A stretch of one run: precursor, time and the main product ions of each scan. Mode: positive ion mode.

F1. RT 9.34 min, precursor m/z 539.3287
0-4%: 537.174. 4-15%: 97.062 105.065 141.116 187.144 239.160 241.135 252.052 253.057 261.144 265.159 283.174 283.304 290.728 293.214 317.154 378.192 379.189 384.260 394.236 399.166 400.163 455.299 456.319 493.407 537.195 537.305 537.423. 50-100%: 539.324.

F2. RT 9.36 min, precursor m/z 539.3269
4-15%: 98.062 99.045 122.106 137.094 141.113 173.156 205.109 214.167 226.951 239.164 239.262 243.098 247.158 259.108 298.199 338.128 397.270 399.177 455.365 456.305 457.312 493.428 494.399 495.389 505.221 519.336 535.868 537.401 537.591. 15-50%: 379.189 455.313 537.189. 50-100%: 539.322.

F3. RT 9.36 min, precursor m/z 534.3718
0-4%: 520.353. 4-15%: 133.085 141.108 145.104 152.061 177.092 186.117 221.148 225.059 252.050 255.269 271.294 320.725 345.220 365.135 373.216 376.850 379.192 396.188 406.957 477.378 490.410 518.343. 15-50%: 251.047 378.190 517.343. 50-100%: 377.185.

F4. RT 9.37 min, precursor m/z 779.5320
0-4%: 132.989 151.111 211.086 261.120 286.273 307.241 309.279 333.181 468.338 520.352 540.423 563.403 570.931 577.425 705.547 759.553. 4-15%: 255.224 274.174 337.112 339.324 340.327 365.145 399.175 402.216 417.192 441.204 442.212 474.264 497.156 593.426 708.481 765.609 776.515 777.563. 15-50%: 777.461. 50-100%: 779.529.

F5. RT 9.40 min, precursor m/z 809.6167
4-15%: 115.072 129.053 176.138 231.195 233.173 255.194 323.111 334.169 341.265 342.267 371.251 377.193 396.181 415.227 417.260 429.290 482.373 541.370 542.377 609.469 687.433 688.440 705.544 806.605 807.284 807.484. 15-50%: 115.111 117.088 173.152 284.265 327.252 362.161 365.138 366.138. 50-100%: 283.261 809.612.

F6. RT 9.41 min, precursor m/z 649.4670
0-4%: 111.037 118.972 185.135 190.126 232.198 233.174 242.201 263.229 268.159 279.097 281.236 307.151 309.277 344.899 362.236 365.130 397.793 444.315 457.349 521.405 619.053 646.472 647.000 647.441 647.529. 4-15%: 117.090 258.148 261.110 313.266 338.106 339.108 342.270 355.283 646.516. 50-100%: 337.103 649.464.

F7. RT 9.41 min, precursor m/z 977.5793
4-15%: 105.032 111.035 137.132 175.015 178.093 244.164 321.063 345.125 365.205 375.115 377.197 423.198 461.224 483.229 522.177 527.221 528.217 546.252 575.230 577.304 578.324 580.309 601.279 602.293 617.372 618.295 619.293 697.257 837.412 838.419 975.696. 15-50%: 177.090 599.280 600.283 617.294. 50-100%: 977.571.

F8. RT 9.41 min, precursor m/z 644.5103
4-15%: 107.965 125.092 173.119 183.112 205.140 214.121 214.153 241.172 243.853 254.155 309.272 319.733 343.171 351.264 356.294 361.200 373.279 384.371 465.328 469.311 469.363 483.329 487.325 501.334 558.153 593.511 607.510. 15-50%: 111.043 342.273 355.281 365.130 627.483 628.486 642.474 642.534. 50-100%: 341.266.

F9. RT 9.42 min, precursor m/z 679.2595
0-4%: 141.113 199.162 214.156 220.100 223.092 225.984 233.081 235.143 243.173 251.096 266.102 266.852 269.714 270.201 270.230 279.196 282.254 283.265 322.897 339.110 362.255 404.794 407.318 473.234 643.498 663.450 675.511 676.467 676.519 677.447. 4-15%: 367.146 676.603. 15-50%: 338.108 366.136. 50-100%: 337.103 365.135.

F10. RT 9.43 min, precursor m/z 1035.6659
0-4%: 129.052 129.987 135.077 177.041 183.170 201.114 215.126 242.923 259.153 275.119 285.013 295.185 342.274 401.286 525.271 563.358 564.352 591.396 635.455 674.486 685.477 764.474 783.367 978.572 1030.837 1032.731 1033.680. 4-15%: 695.394 709.411 763.457 909.523 910.521 912.522 1031.718 1033.708. 50-100%: 1035.658.

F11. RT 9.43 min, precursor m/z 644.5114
4-15%: 93.067 101.058 111.045 111.136 129.056 167.104 173.151 175.128 185.131 188.100 197.113 215.126 217.157 245.118 255.193 257.210 269.219 295.185 304.147 306.106 343.271 356.285 365.135 367.134 369.297 469.314 548.408 637.988. 15-50%: 141.110 201.110 342.270 487.327 628.480. 50-100%: 341.268 355.282 627.482.

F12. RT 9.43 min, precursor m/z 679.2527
0-4%: 107.082 174.152 177.097 204.162 218.160 225.163 226.954 243.177 262.199 290.731 301.221 303.211 328.271 331.246 339.111 343.243 361.241 369.136 406.156 453.337 501.826 664.158 664.573 676.506 676.615 677.435 677.489 677.523. 4-15%: 173.149 338.108 341.260 367.134 675.521. 15-50%: 337.104 366.140. 50-100%: 365.133.

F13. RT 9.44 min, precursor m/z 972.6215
15-50%: 98.983 105.069 106.036 111.044 129.050 134.087 135.116 150.094 171.051 176.907 201.111 225.136 281.162 365.124 368.258 377.195 423.205 578.300 600.289 618.296 635.442 645.477 697.272 772.583 837.410 965.495 969.918 970.663. 50-100%: 105.033 177.089 527.226 577.297 599.281 617.296 955.589 956.591.

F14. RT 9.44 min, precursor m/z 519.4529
4-15%: 184.886 247.881 365.134 379.204 477.310 516.353. 15-50%: 106.035 123.044 142.164 153.071 175.016 178.096 196.991 206.975 250.256 251.045 321.192 337.145 377.182 378.189 380.307 498.856 517.825 519.451. 50-100%: 98.983 105.034 141.163 177.090 239.139 379.287.

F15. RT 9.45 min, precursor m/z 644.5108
4-15%: 101.057 102.063 111.043 115.109 129.053 141.118 163.130 215.131 233.178 255.192 270.714 306.795 337.111 337.312 343.269 344.142 345.233 356.288 357.296 359.285 369.301 418.322 419.864 469.314 483.334 487.328 501.339 547.892 629.487 642.475. 15-50%: 342.270 355.283 627.478 628.481 644.506. 50-100%: 341.268.

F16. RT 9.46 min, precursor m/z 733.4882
4-15%: 117.089 123.119 135.077 141.111 149.063 161.095 187.076 191.070 193.084 205.086 207.100 221.074 231.194 233.080 233.123 243.152 251.098 255.229 276.704 279.084 297.094 299.096 327.141 354.160 355.169 379.243 421.248 427.369 517.377 540.357 561.346 666.415 730.651 731.527. 15-50%: 730.521. 50-100%: 733.485.

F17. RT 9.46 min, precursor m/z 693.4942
0-4%: 117.095 174.148 241.196 270.224 272.196 273.169 280.270 298.280 347.279 349.195 356.778 357.247 619.431 674.502 682.519. 4-15%: 115.110 177.089 214.154 215.140 231.193 233.175 243.172 269.719 283.271 309.281 359.258 365.133 453.400 654.505 679.518 685.008 685.521 687.500 691.503. 15-50%: 173.152. 50-100%: 693.490.

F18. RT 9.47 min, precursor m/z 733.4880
0-4%: 99.080 107.080 109.060 153.089 169.060 191.073 232.183 235.058 297.101 302.219 347.273 512.860 541.370 731.683. 4-15%: 187.075 189.092 193.080 205.083 207.103 215.067 233.080 235.097 255.230 261.073 263.081 309.273 317.168 353.156 354.154 393.141 449.210 562.348 653.491 731.519. 15-50%: 730.529. 50-100%: 733.484.

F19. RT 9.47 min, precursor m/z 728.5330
4-15%: 159.085 191.066 215.069 219.066 234.083 251.090 280.091 410.222 540.363 651.479 666.523 725.588 726.586. 15-50%: 161.094 173.060 187.075 189.089 207.099 233.080 235.094 261.075 279.085 297.093 336.139 337.102 338.103 354.159 465.286 466.288 512.354 539.353 595.421 652.483 728.528. 50-100%: 353.156 409.222.

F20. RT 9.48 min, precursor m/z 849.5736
0-4%: 155.084 167.106 205.100 317.940 325.102 369.239 418.285 445.124 493.864 563.984. 4-15%: 112.092 129.991 141.117 142.109 149.100 177.089 201.105 215.132 272.185 283.263 284.266 307.263 345.209 350.899 506.420 509.310 510.305 549.298 577.362 709.419 723.426 783.503 845.609 846.626 847.570. 50-100%: 849.569.

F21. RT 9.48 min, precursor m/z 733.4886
0-4%: 173.152 191.086 205.086 237.076 337.111 355.165 357.272 359.257 540.363 561.338 728.540. 4-15%: 141.116 187.075 189.088 193.085 206.088 207.102 215.072 221.079 231.193 233.076 233.171 279.086 298.095 353.155 354.163 369.219 410.221 411.224 541.380 729.506 731.314 731.542. 15-50%: 309.276 730.522. 50-100%: 733.485.

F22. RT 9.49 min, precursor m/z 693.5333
4-15%: 108.082 115.110 117.090 173.150 175.130 233.175 255.237 291.207 356.784 377.931 381.103 424.247 427.352 579.381 685.018 685.518 686.011 687.993 689.522 690.477 690.519 691.016. 15-50%: 365.131 691.504. 50-100%: 693.526.

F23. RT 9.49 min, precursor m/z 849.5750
0-4%: 129.053 142.121 147.043 177.086 207.030 219.063 233.069 282.949 298.175 328.750 345.242 382.257 383.173 451.225 523.332 557.393 573.400 578.366 607.919 775.864 845.451 845.616 846.492 847.576. 4-15%: 141.114 283.262 365.134 509.308 510.316 577.364 723.427 724.432 725.419 846.624 847.616. 50-100%: 849.568.

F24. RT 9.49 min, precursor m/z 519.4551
4-15%: 123.042 130.152 139.909 161.096 182.058 190.118 240.142 251.055 299.054 327.184 337.086 365.119 379.196 381.127 395.283 454.256 478.302 501.844 517.364. 15-50%: 98.985 105.033 106.035 141.165 142.169 178.093 239.133 263.241 377.192 378.206 379.292. 50-100%: 177.091.

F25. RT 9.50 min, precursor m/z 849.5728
0-4%: 101.061 105.031 112.086 129.055 129.991 139.073 141.111 203.121 217.245 222.137 254.831 290.172 341.263 344.139 347.240 364.183 400.176 510.309 578.366 595.396 615.921 699.509 709.415 786.505 829.600 845.628 846.567 846.618 847.571 847.610. 4-15%: 283.260 509.306 577.379 723.430 724.428. 50-100%: 849.569.

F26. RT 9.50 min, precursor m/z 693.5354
0-4%: 133.085 289.232 290.237 291.219 298.738 366.136 381.103 387.276 543.377 659.473 687.993 690.495. 4-15%: 115.110 116.116 117.090 173.152 174.154 233.175 255.230 269.717 281.244 309.271 365.135 429.284 685.015 685.522 686.020 687.503 691.512. 50-100%: 693.528.

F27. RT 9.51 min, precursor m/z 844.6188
4-15%: 111.047 145.095 197.117 228.132 252.902 256.204 297.087 342.284 344.172 350.266 409.170 419.233 492.332 556.384 557.291 669.420 701.456 703.433 709.402 737.438 760.677 829.579 840.668 841.560 842.605. 15-50%: 101.057 215.126 337.102 341.265 356.282 509.307 555.380 683.425 723.425 827.589. 50-100%: 844.616.

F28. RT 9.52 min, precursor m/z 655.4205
0-4%: 105.033 107.965 109.060 110.107 141.117 151.114 167.106 178.093 211.132 221.163 233.166 243.171 249.138 260.929 298.739 309.278 311.292 322.133 362.255 365.133 377.195 378.197 414.808 463.355 512.412 523.982 603.042 605.505 611.469 613.466 651.464. 4-15%: 177.089 312.294 337.109 338.109. 50-100%: 655.416.

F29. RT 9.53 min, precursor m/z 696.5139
0-4%: 174.157 289.235 299.232 301.228 309.227 337.106 369.263 385.784 687.487 687.991 692.499 693.397 693.671 693.864. 4-15%: 115.112 117.090 173.152 231.195 233.173 281.247 309.277 685.017 685.522 686.021. 50-100%: 693.529 694.032 694.531 696.508.

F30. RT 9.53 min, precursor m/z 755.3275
0-4%: 181.013 218.040. 4-15%: 96.050 119.087 169.060 193.084 205.083 214.150 243.180 267.222 284.218 289.099 289.157 297.276 309.220 309.271 342.249 361.190 366.139 369.147 395.157 410.390 417.186 427.283 436.745 462.264 465.303 483.308 651.489 671.376 687.774 734.341 735.349 736.368. 15-50%: 365.135. 50-100%: 755.325.

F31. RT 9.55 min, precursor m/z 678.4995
0-4%: 114.030 175.129 177.089 178.093 184.105 209.020 213.089 232.198 243.096 284.262 309.276 337.307 338.311 339.110 363.247 364.969 367.138 391.328 399.301 537.415 551.328 659.450 663.436 674.213 675.511 675.664 676.018 676.169 676.596 676.634. 4-15%: 283.261 676.474. 15-50%: 337.104 338.104 366.139. 50-100%: 365.135.

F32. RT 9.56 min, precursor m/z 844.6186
4-15%: 101.058 105.035 199.095 199.126 215.128 215.175 337.112 342.271 356.290 415.225 469.317 470.317 509.301 534.851 547.324 556.388 557.285 557.394 558.303 577.375 683.438 684.424 701.441 702.446 723.436 840.666 841.581 841.632. 15-50%: 111.043 129.054 555.388 827.585 828.587 829.604. 50-100%: 341.268 844.616.

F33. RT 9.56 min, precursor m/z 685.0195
0-4%: 95.082 214.153 239.051 244.179 273.185 289.233 299.235 342.856 539.401 682.568. 4-15%: 115.111 173.150 174.153 225.047 231.195 236.163 241.069 241.198 272.192 285.007 291.210 298.736 314.195 355.069 359.027 366.140 371.106 640.523 669.526 681.543 682.195 682.828 685.023. 15-50%: 683.440. 50-100%: 681.432 682.436.

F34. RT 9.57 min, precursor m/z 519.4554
4-15%: 99.112 123.046 123.941 142.168 178.094 178.165 184.888 205.120 225.253 240.138 243.087 257.163 377.191 389.156 391.812 477.309 499.224 516.316. 15-50%: 141.162 179.093 239.139 379.296 519.458. 50-100%: 98.984 105.033 177.089.

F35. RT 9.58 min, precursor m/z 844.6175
4-15%: 101.058 102.073 112.045 127.151 155.032 175.129 185.115 197.117 255.164 429.244 541.369 556.392 557.287 577.367 683.432 684.435 702.466 703.444 724.425 791.073 801.462 842.130 842.280 842.681. 15-50%: 111.042 129.052 215.127 342.272 509.309 555.389 701.445 723.428 827.583 828.588. 50-100%: 341.268 844.615.

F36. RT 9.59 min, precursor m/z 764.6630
4-15%: 98.070 109.100 133.101 177.090 209.158 221.113 231.200 233.169 243.177 270.132 270.731 284.262 299.243 307.272 311.258 320.871 333.853 389.321 403.340 409.243 430.894 444.315 537.687 618.415 684.473 695.036 762.092 762.651 762.883. 15-50%: 141.111 269.721 421.225 681.431 762.515. 50-100%: 283.262 764.662.

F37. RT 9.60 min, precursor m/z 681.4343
0-4%: 127.075 145.116 148.118 214.159 231.192 233.175 244.108 269.713 277.293 289.237 301.714 308.140 313.130 326.214 331.738 341.290 367.133 371.112 387.280 399.309 431.287 526.429 573.381 593.445 679.841. 4-15%: 133.083 173.156 178.093 338.108 678.497 679.018 679.544. 15-50%: 337.105. 50-100%: 365.134 366.139 681.434.

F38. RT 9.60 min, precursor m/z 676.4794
0-4%: 103.060 123.044 203.143 232.183 237.221 245.075 252.147 272.201 307.267 378.203 466.371 475.829 538.416 673.993 674.597. 4-15%: 105.032 106.037 178.094 255.230 281.243 283.261 309.276 310.283 338.110 338.309 377.196 465.356 537.414 659.451 674.502 676.480. 15-50%: 177.089 337.103 337.308 366.136. 50-100%: 365.135.

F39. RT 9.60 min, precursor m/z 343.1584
4-15%: 106.039 135.081 161.101 164.076 182.050 206.124 261.121 265.137 309.181 327.077 327.209 341.265. 50-100%: 105.032 163.074.

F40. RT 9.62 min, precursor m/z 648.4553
4-15%: 95.090 121.063 123.117 135.075 139.075 177.084 186.084 213.076 214.075 231.088 236.062 244.241 253.174 254.079 255.079 256.236 266.089 273.088 277.147 281.107 305.098 309.279 377.239 414.800 425.796 440.289 447.211 455.338 456.345 457.342 634.573 645.477 646.487. 15-50%: 338.112. 50-100%: 337.103 648.453.

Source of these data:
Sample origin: Homo sapiens
Mass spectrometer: maXis
Run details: material: skin swab
Dataset: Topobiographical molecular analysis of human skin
